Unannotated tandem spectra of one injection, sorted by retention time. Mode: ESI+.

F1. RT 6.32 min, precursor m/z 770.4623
155.0129:58 216.0638:43 268.2641:96 299.2586:999 300.2620:212 331.1908:60 379.2236:77 422.2685:117 440.2786:263 441.2799:54 441.3412:43 443.2798:60 622.0366:46

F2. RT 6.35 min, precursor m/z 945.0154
129.1046:108 159.0738:115 171.1084:164 201.1253:897 203.1397:93 211.1460:110 268.2691:97 274.0863:202 275.0820:94 299.1698:87 299.2139:123 299.2622:387 300.2625:160 313.1884:104 324.2276:143 325.1827:85 343.1410:281 359.2235:102 371.1396:785 372.1385:124 379.2231:85 381.2050:135 393.2474:104 423.1922:93 439.2097:88 440.2749:270 452.2472:107 456.2200:238 462.2583:111 484.2209:999 485.2351:150 597.3063:476 598.3146:85 684.3494:86 737.3576:92 764.4211:108

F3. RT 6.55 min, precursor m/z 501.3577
96.0867:23 123.0823:27 135.1153:23 145.9998:26 146.1073:22 149.0979:26 150.0742:29 159.1123:34 165.0966:26 182.9138:26 189.1085:25 189.1688:25 195.0051:49 196.1708:23 239.0932:26 247.1334:30 300.2040:24 313.2636:26 317.6849:24 321.2770:33 337.2712:165 338.2744:82 359.2581:28 377.2786:26 379.2672:26 439.2155:56 457.2332:252 458.2342:111 459.2368:33 473.1974:28 475.2562:28 483.3612:24 484.3864:42 498.3217:24 499.3387:187 501.3580:999

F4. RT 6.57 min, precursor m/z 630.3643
98.9852:133 99.0294:49 144.0648:161 149.0903:48 155.0121:999 159.0413:46 162.0759:878 163.0806:49 173.0211:235 190.9735:45 196.0565:52 204.1113:52 213.0734:45 227.9984:48 229.0479:460 229.1139:49 230.0486:45 259.1390:56 276.2322:57 277.2236:52 298.1337:51 299.1452:48 309.8279:50 323.1392:75 341.1461:45 368.0912:58 384.3034:54 394.3031:49 395.2674:49 455.3149:45 461.2027:58 469.2880:78 470.2247:46 512.3071:47 565.2994:66 628.3818:45

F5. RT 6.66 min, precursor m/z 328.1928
103.0548:504 104.0609:59 105.0696:43 131.0490:999 132.0543:62 152.1056:104 161.0591:193 162.0656:68 197.0992:44

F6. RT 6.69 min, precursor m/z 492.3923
104.1069:999 105.1106:49 126.0656:40 132.0997:147 133.1040:60 134.0606:72 135.1160:50 146.0879:51 159.1203:40 161.1305:55 165.0889:143 173.1345:46 175.1499:57 178.0547:81 179.0719:97 194.0909:42 196.0630:91 203.1423:40 339.2211:61 383.1693:48 388.3182:40 433.2798:47 437.1966:89 490.3528:61 492.3898:993

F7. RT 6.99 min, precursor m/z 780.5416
216.0632:60 282.2804:84 313.2734:999 314.2764:217 393.2415:71 436.2831:86 454.2924:242 455.2963:60

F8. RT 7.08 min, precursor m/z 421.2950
95.0818:83 107.0936:67 110.0728:94 128.0708:111 132.9729:63 133.0636:63 135.0780:195 135.1154:85 147.1203:88 149.0989:73 149.1399:81 151.0752:370 156.0759:97 160.1159:77 163.0660:75 165.0901:194 166.0915:70 175.1093:78 177.0894:263 189.1286:80 191.1075:415 194.1534:71 195.0621:77 205.1196:81 233.9258:65 263.1461:70 270.2810:88 295.1488:83 319.1224:64 330.2699:66 341.2628:96 361.2820:64 366.1535:67 403.3626:163 419.2527:96 421.2952:999

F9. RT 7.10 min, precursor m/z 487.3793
98.9839:77 155.0102:112 173.0200:59 257.2456:44 313.2730:999 314.2770:253 315.2801:64 487.3763:600

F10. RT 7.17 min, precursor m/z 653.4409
189.1639:67 217.1586:41 257.1511:999 258.1523:159 301.2173:68 319.2252:225 320.2293:67 353.1959:55 357.2043:605 358.2074:106

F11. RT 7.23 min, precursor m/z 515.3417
105.0688:23 123.0460:24 131.0811:25 161.1339:29 187.0423:25 195.1224:27 231.0251:36 327.2620:22 329.9333:23 335.1941:24 340.2839:25 479.3146:64 497.3224:548 498.3249:119 499.3458:48 500.3518:23 513.3216:63 513.3486:57 515.3349:999

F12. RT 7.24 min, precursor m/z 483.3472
111.1040:35 133.0998:54 147.0825:35 155.0125:97 156.0548:39 165.0910:138 166.0969:70 175.1476:45 181.0265:42 187.1507:33 198.9463:34 206.1376:36 209.0732:38 254.1632:45 279.1175:60 281.1994:34 305.2409:38 313.2731:239 321.0807:46 331.1821:36 339.2100:36 339.2950:52 342.1841:42 356.1097:40 370.2704:39 371.2746:53 377.3130:34 402.3436:33 483.3451:999

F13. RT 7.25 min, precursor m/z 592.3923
115.0857:42 157.0986:79 158.0824:53 182.0912:179 199.1187:182 200.1040:77 200.1273:42 217.1297:999 218.1301:114 261.0987:47 301.1576:59 320.1376:112 592.3923:499

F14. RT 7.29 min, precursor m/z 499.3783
113.0620:21 137.0986:22 165.0713:23 165.0906:81 175.1138:27 176.9951:27 184.0068:29 184.0726:231 185.0826:22 189.1588:23 195.0033:34 201.1591:24 202.0240:24 202.0645:22 219.2098:27 264.2668:57 282.2766:29 321.2406:22 335.2490:37 337.2710:289 338.2758:60 339.2885:40 367.1414:24 385.3026:44 386.3125:51 415.3183:122 458.1897:22 459.2467:138 467.3440:29 469.3622:209 470.3671:61 496.3545:29 497.2295:25 497.3217:53 497.3661:33 499.3743:999

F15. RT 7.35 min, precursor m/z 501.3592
98.1070:16 120.9660:28 163.1482:18 165.0916:58 166.0976:17 174.0248:18 176.9924:21 195.0047:79 209.0878:23 222.1318:17 224.0972:17 228.9794:36 255.1901:19 260.2215:16 269.2256:23 313.2691:16 335.2570:17 337.2706:242 338.2737:50 339.2892:169 340.2890:19 363.2668:16 379.2814:25 383.2607:18 413.2373:16 415.3163:42 427.2794:23 431.2376:18 441.2390:69 459.2473:311 460.2569:58 475.2111:23 498.3749:16 499.2834:17 499.3728:214 501.3556:999

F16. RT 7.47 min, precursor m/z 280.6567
86.0969:43 104.1086:385 112.9920:119 118.9220:117 125.0002:144 131.0010:61 136.9322:143 154.9419:134 162.9473:217 172.9511:130 180.9589:115 184.0730:999 190.9642:302 198.9685:203 210.9707:82 216.9795:362 228.9803:104 244.0248:53

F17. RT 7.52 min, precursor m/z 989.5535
308.1252:42 339.2881:58 419.2795:453 420.2769:113 480.3449:50 522.3503:75 593.2620:999 594.2662:317 595.2677:106

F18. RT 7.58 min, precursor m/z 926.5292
143.1180:73 171.1136:122 203.1355:129 211.1440:79 242.1519:129 260.1599:103 270.1807:101 274.0886:148 313.2081:90 343.1449:214 359.2278:119 371.1377:885 372.1400:179 373.1352:84 384.2405:74 430.2680:71 456.2250:167 457.2306:100 483.2965:96 484.2223:999 485.2250:165 486.2232:82 495.2903:70 513.3199:74 597.3076:609 598.3150:224 599.3022:97 649.2950:73 668.3444:268 669.3558:105 670.3510:86 739.3768:263 740.3879:87 754.4426:81 810.4183:188 826.4857:70

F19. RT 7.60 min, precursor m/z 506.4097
104.1075:646 105.1095:29 132.1031:181 165.0916:28 451.2140:42 503.3589:42 506.4044:999

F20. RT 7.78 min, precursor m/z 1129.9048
149.1333:44 163.1497:51 177.1644:42 195.1387:79 223.1688:48 245.2261:45 249.1856:80 323.2753:146 324.2747:50 341.2849:262 342.2886:60 359.2954:999 360.2972:223

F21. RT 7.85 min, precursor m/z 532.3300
166.0497:110 202.1235:47 242.1186:104 243.1202:50 246.0745:44 260.1266:92 354.2427:381 355.2445:111 372.2544:999 373.2597:266 374.2535:52 471.2862:44 530.3486:64

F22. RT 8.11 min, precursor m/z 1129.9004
323.2734:48 341.2838:142 359.2941:999 360.2974:258

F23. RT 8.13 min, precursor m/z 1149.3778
149.1334:40 177.1614:46 195.1385:46 245.2263:48 249.1866:51 341.2838:125 357.2780:77 359.2938:999 360.2965:279 361.2985:40 399.2869:901 400.2904:144 557.4127:61 737.0588:52 755.5280:349 756.5316:217 757.5393:73 773.0767:47 773.5394:217 774.5429:129 791.5488:47 1113.8129:75 1114.8241:50

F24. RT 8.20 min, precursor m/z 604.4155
120.0894:57 121.1048:70 137.1371:50 156.0484:786 172.1130:60 173.0745:244 175.0888:50 183.1494:66 184.0423:660 185.0452:86 201.0690:395 220.1296:57 229.1544:999 230.1580:121 233.1264:80 250.1768:60 255.9380:51 269.1406:104 275.1893:51 288.2026:59 305.1274:49 307.2237:82 313.0765:57 315.1346:122 319.2210:75 332.1675:191 341.2075:60 342.3666:51 347.2644:57 437.0439:51 442.2258:120 450.7375:50 451.2196:50 489.3316:49 557.2814:60 604.4144:70

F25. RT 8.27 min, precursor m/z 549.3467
180.1021:168 229.1725:40 257.1647:999 258.1664:200 422.2426:55

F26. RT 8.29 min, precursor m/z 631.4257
149.1338:45 235.0990:43 251.1005:50 253.1107:108 254.1195:69 269.1052:108 271.1252:100 287.1215:74 319.1838:55 319.2247:181 332.2193:41 333.2737:42 335.1881:363 335.2542:104 336.2023:64 337.1022:46 353.2018:999 354.2000:211 371.2068:180 372.2206:65 631.4226:68

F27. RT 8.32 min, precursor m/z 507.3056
95.0887:50 133.0858:50 136.1100:158 137.1127:68 149.1019:83 158.1608:58 159.1202:53 175.0714:47 175.1167:70 184.0721:56 187.1281:50 187.1516:48 189.0890:48 191.1060:70 229.1958:75 233.1156:50 239.0574:49 243.1184:54 257.2081:59 259.1734:95 275.0645:62 278.1425:47 287.0830:48 319.0935:57 330.2434:276 331.2421:82 346.2352:55 347.2181:47 348.1808:50 348.2542:999 349.2551:125 382.2851:71 487.3556:58 491.2980:50 496.2740:49 507.3101:253

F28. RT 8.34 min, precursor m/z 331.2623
91.0549:128 95.0872:55 99.0277:54 104.0583:54 109.1063:63 117.0714:76 119.0844:999 120.0868:62 127.0775:52 133.1037:61 135.0972:52 135.1198:60 151.0728:69 159.1196:56 163.0831:55 163.1522:72 173.1341:51 190.1720:56 191.1138:99 212.2393:193 213.1269:58 213.1594:51 214.2509:60 218.8690:57 255.1174:65 276.8687:51 310.3065:58

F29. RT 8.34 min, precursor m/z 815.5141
97.9508:9 139.0803:11 142.0505:8 147.1287:8 159.1067:10 202.9914:10 280.1677:12 284.2875:11 291.2381:8 318.2384:8 319.2353:10 320.2384:8 340.1312:8 357.2771:8 369.1482:10 397.2745:26 399.3274:12 415.2780:12 425.1471:10 432.1386:8 437.2853:11 441.3323:29 442.3330:11 443.3602:8 444.0587:8 453.3006:8 457.3241:8 458.3093:8 471.3612:9 508.3248:8 528.2756:9 552.5246:19 553.5414:10 669.1277:8 721.9148:9 815.5114:999

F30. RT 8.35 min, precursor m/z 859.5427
133.0871:6 152.0822:6 155.0706:7 197.9585:5 261.2115:6 293.2576:5 298.1035:6 299.1939:5 357.2317:7 389.2108:5 391.2542:9 397.2631:5 419.2278:6 425.2176:6 425.2637:7 429.3111:8 471.3367:6 485.3425:6 491.3163:6 497.3472:5 545.2747:5 822.5613:6 857.4339:5 859.5354:999

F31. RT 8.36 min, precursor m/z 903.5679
89.0609:8 155.0760:10 173.0836:14 177.1060:7 233.0761:7 248.2059:8 292.2250:7 329.0950:7 335.0830:7 353.2140:9 358.2853:7 361.1769:9 402.2950:7 435.3460:7 450.2160:8 455.2864:13 460.2197:7 470.3391:24 470.3777:11 471.2743:10 471.3392:30 472.3609:8 473.3404:7 477.2989:9 487.3816:12 490.2416:7 501.2493:7 502.2719:7 509.2935:8 528.2849:7 529.3572:7 533.1205:8 537.2946:8 642.3685:7 901.6174:7 903.5632:999

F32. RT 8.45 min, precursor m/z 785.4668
155.0689:6 176.1085:5 184.0739:41 231.1437:5 248.2072:8 278.2304:6 357.2764:10 361.2723:7 413.2366:14 414.2389:6 431.2463:30 447.2448:7 449.2581:103 450.2616:21 455.3196:7 478.2858:5 487.3449:15 488.3463:7 727.4667:16 728.4807:10 729.4547:5 751.5141:9 783.2766:5 783.4710:5 785.4667:999

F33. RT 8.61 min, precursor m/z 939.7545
339.2207:148 357.2310:477 358.2343:83 375.2420:115 639.4858:999 640.4893:375 641.4924:81

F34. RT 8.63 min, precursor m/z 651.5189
323.2554:117 351.2501:999 352.2537:207

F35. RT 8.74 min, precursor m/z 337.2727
254.2855:83 268.3003:999 269.3094:113 310.3257:72

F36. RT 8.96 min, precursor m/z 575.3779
112.0740:6 155.0837:5 174.0912:6 180.1222:5 183.0703:5 217.0130:6 241.1093:6 258.1660:5 296.1599:6 305.1583:5 317.1388:6 327.1781:5 345.1541:6 354.3189:6 445.3409:5 489.9889:7 517.3712:125 518.3741:33 519.3915:6 541.4453:5 572.0355:5 573.0623:5 573.2788:5 573.3721:5 575.3763:999

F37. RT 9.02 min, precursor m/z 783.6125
484.3522:418 485.3592:999 486.3631:306 487.3670:46

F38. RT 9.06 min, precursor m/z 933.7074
337.2055:79 355.2153:283 356.2192:57 373.2261:89 635.4540:999 636.4570:375 637.4601:81

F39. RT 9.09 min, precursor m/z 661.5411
321.2400:999 322.2430:185 363.2867:162

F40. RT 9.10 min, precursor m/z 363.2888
81.0620:55 98.9754:96 105.0712:81 107.0520:70 107.0879:82 109.1018:64 110.1052:64 116.9890:92 121.1038:58 131.0831:96 134.9973:81 158.9923:58 160.1187:105 171.1094:76 173.1258:71 181.1140:77 191.0689:61 212.0555:56 215.0225:57 227.0618:56 231.1087:70 245.1006:64 267.1571:61 294.3180:583 295.3180:72 297.2986:58 302.1361:67 303.1999:106 304.2040:74 321.2089:209 322.2089:236 325.2074:66 336.3447:66 348.3107:66 353.2019:56 363.2901:999

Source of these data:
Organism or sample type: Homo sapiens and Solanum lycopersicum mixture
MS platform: maXis
Sample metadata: extract: 70/30 methanol/water, SPE Oasis HLB; material: mixture of human serum (NIST SRM 1950), human fecal extracts and tomato seedling extract; serum percent: 0
Title: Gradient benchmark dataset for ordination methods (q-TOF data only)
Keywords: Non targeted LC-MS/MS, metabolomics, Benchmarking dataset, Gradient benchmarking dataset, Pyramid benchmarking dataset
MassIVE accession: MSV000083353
